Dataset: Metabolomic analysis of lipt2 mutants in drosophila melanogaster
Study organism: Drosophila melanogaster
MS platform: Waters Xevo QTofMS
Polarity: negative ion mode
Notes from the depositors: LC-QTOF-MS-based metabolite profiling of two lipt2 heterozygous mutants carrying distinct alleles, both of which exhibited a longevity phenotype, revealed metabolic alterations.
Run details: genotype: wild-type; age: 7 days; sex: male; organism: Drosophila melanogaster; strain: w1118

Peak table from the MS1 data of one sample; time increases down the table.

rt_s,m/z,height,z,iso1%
19,188.014,2.7e1,-,-
20,201.027,5.4e2,1,20
21,127.004,1.4e2,-,-
21,142.978,1.4e2,-,-
21,299.005,1.3e2,-,-
21,352.951,7.0e1,-,-
21,396.980,6.9e1,-,-
21,301.006,3.3e1,-,-
21,614.931,3.2e1,-,-
21,576.963,2.7e1,-,-
21,284.035,2.6e1,-,-
21,398.984,1.9e1,-,-
21,141.018,1.0e3,1,5
21,156.993,9.3e2,1,6
21,320.998,7.1e1,-,-
21,516.955,3.6e1,-,-
21,285.006,3.5e1,-,-
21,420.947,2.6e1,-,-
22,223.023,6.2e1,-,-
23,236.066,1.9e2,-,-
23,173.105,6.0e1,-,-
24,154.064,8.5e2,1,9
24,152.085,6.6e2,-,-
24,110.075,6.4e1,-,-
24,331.117,5.0e1,-,-
24,227.065,2.6e1,-,-
25,104.037,1.2e2,-,-
25,334.126,7.3e1,-,-
26,124.009,1.4e3,1,4
26,145.064,5.0e2,1,7
26,88.042,1.6e2,-,-
26,325.127,1.5e2,-,-
26,104.039,1.2e2,-,-
26,131.046,7.5e1,-,-
26,214.052,6.5e1,-,-
26,284.103,6.4e1,-,-
26,225.064,2.4e1,-,-
26,74.026,2.3e1,-,-
26,179.058,5.6e2,1,9
26,101.026,1.2e2,-,-
26,89.027,1.2e2,-,-
26,71.016,1.1e2,-,-
26,304.074,1.1e2,-,-
26,119.037,8.7e1,-,-
26,161.047,8.2e1,-,-
26,118.053,6.6e1,-,-
26,268.109,5.9e1,-,-
26,149.048,2.7e1,-,-
26,502.121,2.3e1,-,-
27,376.103,1.0e3,1,15
27,466.126,5.9e2,1,19
27,718.221,3.6e2,1,34
27,487.180,1.4e2,-,-
27,430.161,9.0e1,-,-
27,113.028,7.7e1,-,-
27,151.063,6.7e1,-,-
27,753.213,6.0e1,-,-
27,143.037,4.8e1,-,-
27,181.071,4.7e1,-,-
27,298.119,3.9e1,-,-
27,809.235,2.2e1,-,-
27,628.166,2.1e1,-,-
27,416.146,1.8e1,-,-
28,401.133,4.9e2,1,19
28,456.178,1.0e2,1,20
28,341.111,9.1e1,1,25
28,387.116,9.0e1,-,-
28,164.041,7.6e1,-,-
28,556.165,4.0e1,-,-
28,446.156,3.5e1,-,-
29,114.058,4.5e2,1,9
29,559.170,6.6e1,-,-
29,239.082,4.5e1,-,-
29,584.198,4.3e1,-,-
30,482.132,9.8e1,-,-
31,242.083,1.9e2,1,12
31,228.066,6.1e1,-,-
31,665.212,4.7e1,-,-
31,99.010,1.8e1,-,-
31,140.013,3.4e2,-,-
31,78.960,6.9e1,-,-
31,116.072,5.6e1,-,-
31,281.038,2.2e1,-,-
33,215.117,2.9e1,-,-
35,156.993,4.8e1,-,-
36,148.044,7.0e1,-,-
36,156.990,5.2e1,-,-
38,141.017,1.3e2,-,-
38,142.978,1.6e1,-,-
40,127.001,3.7e1,-,-
40,217.006,5.9e1,-,-
40,119.035,2.1e1,-,-
42,180.066,1.6e2,1,13
42,146.083,2.2e1,-,-
44,127.003,4.0e1,-,-
45,217.005,7.8e1,-,-
45,202.990,2.3e1,-,-
47,275.050,1.8e1,-,-
48,253.072,5.7e2,-,-
48,507.153,1.3e2,-,-
48,78.960,3.3e1,-,-
48,96.972,1.6e1,-,-
49,130.088,1.4e2,1,7
52,128.036,2.0e2,1,11
52,331.055,3.7e1,-,-
52,118.919,2.3e1,-,-
52,146.046,1.8e3,1,7
52,102.057,6.0e1,-,-
52,315.083,3.7e1,1,14
53,132.031,7.0e2,-,-
53,88.041,4.0e1,-,-
54,333.062,5.3e1,-,-
54,301.064,2.8e1,-,-
54,115.004,2.5e1,-,-
55,258.042,3.7e1,-,-
57,202.990,2.1e1,-,-
58,127.002,2.2e1,-,-
61,89.027,1.8e1,-,-
61,149.047,1.7e1,-,-
61,101.023,1.7e1,-,-
61,391.110,4.6e2,-,-
61,129.019,9.9e1,-,-
61,165.043,3.0e1,-,-
62,195.051,6.5e3,1,10
62,293.029,3.0e2,-,-
62,78.960,1.3e2,-,-
62,292.930,1.3e2,-,-
62,390.901,4.2e1,-,-
62,177.040,4.1e1,-,-
62,135.031,3.0e1,-,-
62,75.007,2.1e1,-,-
62,389.102,2.0e1,-,-
63,96.970,9.3e2,-,-
63,176.936,1.8e2,-,-
63,167.020,7.5e1,-,-
63,179.055,1.7e1,-,-
64,183.018,1.7e2,-,-
64,132.947,1.4e2,-,-
64,134.944,5.5e1,-,-
64,119.035,2.6e1,-,-
65,70.948,5.9e1,-,-
65,72.945,4.3e1,-,-
66,141.016,5.0e1,-,-
68,196.437,1.8e1,-,-
69,259.024,2.0e2,-,-
69,455.077,3.4e1,-,-
70,99.010,1.1e2,-,-
70,175.026,5.6e1,-,-
70,135.033,3.1e1,-,-
71,208.987,6.7e1,1,8
71,112.989,5.4e1,-,-
71,111.009,4.1e1,-,-
72,191.021,8.2e1,-,-
73,226.996,6.8e2,1,8
73,142.997,2.6e1,-,-
75,445.057,3.9e1,-,-
75,286.063,3.8e1,-,-
76,267.074,8.3e1,-,-
77,80.918,7.2e1,-,-
77,78.920,6.2e1,-,-
77,291.995,2.3e1,-,-
77,272.945,1.1e2,-,-
77,270.946,7.0e1,-,-
78,171.007,8.6e2,-,-
78,343.022,7.5e1,-,-
79,193.035,3.5e2,1,7
79,103.004,6.5e1,-,-
79,78.960,4.8e1,-,-
79,119.034,2.7e1,-,-
80,156.991,3.7e1,-,-
85,89.025,3.7e2,1,5
88,184.004,2.2e1,-,-
89,202.991,2.4e1,-,-
89,156.993,4.8e1,-,-
90,217.004,7.9e1,-,-
95,174.099,5.6e2,-,-
95,164.073,7.7e1,1,9
95,118.919,7.2e1,-,-
95,168.991,3.1e1,-,-
96,96.969,5.2e1,-,-
101,202.986,2.3e1,-,-
103,217.006,7.8e1,1,6
105,119.033,2.0e1,-,-
107,217.002,7.2e1,-,-
108,128.033,6.2e1,-,-
112,217.005,7.9e1,-,-
114,202.988,2.5e1,-,-
115,127.001,4.9e1,-,-
115,118.916,2.2e1,-,-
119,119.036,2.3e1,-,-
121,118.920,2.1e1,-,-
122,126.999,4.7e1,-,-
125,118.917,3.0e1,-,-
125,112.986,1.8e1,-,-
126,217.004,8.1e1,-,-
132,240.970,1.8e1,-,-
134,202.987,3.2e1,-,-
137,142.974,1.8e1,-,-
141,87.009,6.4e1,-,-
143,328.057,2.3e1,-,-
144,306.077,2.5e2,1,14
144,202.991,1.9e1,-,-
156,112.984,2.0e1,-,-
168,147.065,5.2e2,1,9
175,202.988,3.4e1,-,-
180,118.917,1.7e1,-,-
182,112.987,1.8e1,-,-
183,202.986,3.7e1,-,-
187,202.991,3.0e1,-,-
191,260.034,4.4e1,-,-
192,156.991,5.9e1,-,-
194,127.002,5.5e1,-,-
202,119.035,3.0e1,-,-
203,142.977,2.0e1,-,-
206,73.030,7.7e1,-,-
206,117.019,6.8e2,1,6
206,119.032,2.9e1,-,-
207,99.007,2.0e1,-,-
207,118.918,1.9e1,-,-
211,202.988,3.2e1,-,-
212,142.976,1.7e1,-,-
213,156.989,5.4e1,-,-
214,112.985,2.2e1,-,-
220,347.044,3.3e1,-,-
221,137.023,3.8e1,-,-
222,142.971,2.4e1,-,-
227,192.067,1.9e2,1,15
227,142.021,1.7e1,-,-
228,194.082,3.4e1,-,-
229,142.976,1.9e1,-,-
230,112.985,2.1e1,-,-
235,202.989,3.7e1,-,-
239,119.036,3.0e1,-,-
246,115.004,1.8e2,-,-
246,133.014,1.0e3,1,6
246,662.103,5.1e2,1,25
250,356.135,5.3e1,-,-
256,119.035,3.6e1,-,-
257,119.036,2.9e1,-,-
257,147.030,2.3e1,-,-
263,240.970,1.7e1,-,-
266,142.975,2.2e1,-,-
270,240.975,1.8e1,-,-
271,112.985,3.6e2,-,-
271,68.996,7.1e1,-,-
278,156.991,6.7e1,-,-
279,142.977,1.7e1,-,-
282,114.020,8.9e1,-,-
282,130.054,4.9e1,-,-
282,88.040,2.4e1,-,-
282,371.068,2.3e1,-,-
282,115.009,2.2e1,-,-
283,174.040,2.2e3,1,8
283,130.050,5.9e1,-,-
283,174.276,5.7e1,-,-
285,170.838,1.9e1,-,-
291,127.002,7.0e1,-,-
291,112.986,2.9e1,-,-
294,170.835,2.1e1,-,-
295,145.015,2.8e2,-,-
295,101.025,1.1e2,-,-
295,117.018,5.7e1,-,-
295,115.004,2.8e2,-,-
295,188.057,1.5e2,1,15
295,71.015,3.6e1,-,-
297,142.977,1.9e1,-,-
300,218.104,2.4e2,1,11
302,145.051,3.0e1,-,-
303,202.990,3.9e1,-,-
304,112.985,2.5e1,-,-
306,118.920,2.3e1,-,-
307,184.984,2.6e1,-,-
307,138.977,1.7e1,-,-
308,96.961,2.0e2,-,-
308,170.837,2.0e1,-,-
316,202.991,2.9e1,-,-
317,217.004,1.1e2,-,-
320,649.098,2.4e1,-,-
320,611.148,2.8e2,1,26
323,135.031,3.0e1,-,-
323,338.991,7.8e1,-,-
327,688.064,1.4e2,-,-
330,142.019,1.7e1,-,-
332,350.049,4.3e1,-,-
334,142.974,1.6e1,-,-
337,119.036,4.7e1,-,-
341,129.021,2.2e1,-,-
342,191.019,2.1e3,1,8
342,111.009,3.1e2,-,-
342,173.008,8.1e1,-,-
342,191.268,6.7e1,-,-
342,87.009,3.0e1,-,-
343,565.049,2.7e2,1,21
343,587.029,2.8e1,-,-
343,303.960,2.5e1,-,-
344,166.980,3.3e1,-,-
345,166.974,3.9e1,-,-
345,78.960,2.7e1,-,-
350,606.076,3.1e2,1,24
351,628.065,3.1e1,-,-
353,604.069,2.3e1,-,-
366,217.004,1.2e2,-,-
372,202.988,4.5e1,-,-
372,173.008,2.4e1,-,-
374,217.003,1.2e2,-,-
376,240.971,1.9e1,-,-
376,247.043,2.1e1,-,-
379,142.973,1.7e1,-,-
381,217.005,1.1e2,-,-
382,202.986,3.3e1,-,-
388,202.991,3.9e1,-,-
393,217.004,1.2e2,-,-
393,112.987,3.3e1,-,-
396,142.017,1.8e1,-,-
400,202.988,3.8e1,-,-
403,142.974,1.8e1,-,-
411,426.023,7.4e1,-,-
411,129.092,1.8e1,-,-
411,202.990,4.9e1,-,-
417,202.989,3.8e1,-,-
419,112.986,3.9e1,-,-
419,142.976,2.6e1,-,-
420,154.085,2.0e1,-,-
423,202.988,3.9e1,-,-
425,156.991,7.0e1,-,-
425,119.034,3.4e1,-,-
430,202.991,3.9e1,-,-
436,112.987,3.6e1,-,-
437,202.986,4.2e1,-,-
449,186.115,3.4e1,-,-
455,155.068,3.6e1,-,-
456,464.098,2.8e1,-,-
458,142.976,2.7e1,-,-
459,119.036,3.8e1,-,-
460,202.990,4.9e1,-,-
462,217.005,1.2e2,-,-
466,141.016,2.7e2,-,-
469,202.988,4.6e1,-,-
471,244.155,2.5e1,-,-
472,111.081,1.9e1,-,-
472,173.081,3.6e1,-,-
474,155.070,5.1e1,-,-
478,112.985,4.2e1,-,-
478,142.974,3.3e1,-,-
478,244.154,2.7e1,-,-
478,142.020,2.0e1,-,-
481,228.126,1.7e1,-,-
482,112.987,3.5e1,-,-
490,144.064,1.8e1,-,-
491,579.034,2.9e1,-,-
495,157.085,7.0e1,-,-
499,142.974,2.4e1,-,-
502,155.069,2.1e1,-,-
503,170.084,1.8e1,-,-
504,112.985,3.9e1,-,-
505,238.892,1.7e2,-,-
506,482.961,6.2e1,-,-
509,142.019,1.7e1,-,-
509,127.000,7.2e1,-,-
511,521.985,1.2e2,-,-
512,506.974,2.6e1,-,-
519,157.085,1.9e1,-,-
520,127.001,9.5e1,-,-
520,202.986,4.3e1,-,-
526,217.002,1.1e2,-,-
531,603.958,4.5e1,-,-
532,528.970,2.8e1,-,-
533,527.973,1.7e2,-,-
533,524.955,4.8e1,-,-
533,313.211,3.2e1,-,-
533,426.022,1.3e2,1,20
534,505.989,4.3e3,1,14
534,506.385,2.2e2,-,-
534,510.924,2.1e1,-,-
535,543.945,8.1e1,-,-
537,191.018,5.4e1,-,-
537,532.442,2.7e1,-,-
541,112.988,1.7e1,-,-
544,203.126,5.0e1,1,15
544,203.129,6.5e1,-,-
544,744.086,5.0e1,-,-
555,142.974,2.8e1,-,-
556,156.990,8.2e1,-,-
561,202.986,4.2e1,-,-
565,170.083,3.2e1,-,-
567,142.977,2.7e1,-,-
568,142.020,1.9e1,-,-
568,505.987,1.7e1,-,-
575,710.265,3.1e1,-,-
576,135.043,3.8e1,-,-
577,135.046,3.2e1,-,-
577,142.973,2.1e1,-,-
584,187.097,3.9e1,-,-
586,217.003,1.3e2,-,-
586,202.990,4.5e1,-,-
589,209.083,3.9e1,-,-
596,142.019,2.0e1,-,-
598,127.002,9.1e1,-,-
598,142.023,2.2e1,-,-
607,142.978,2.5e1,-,-
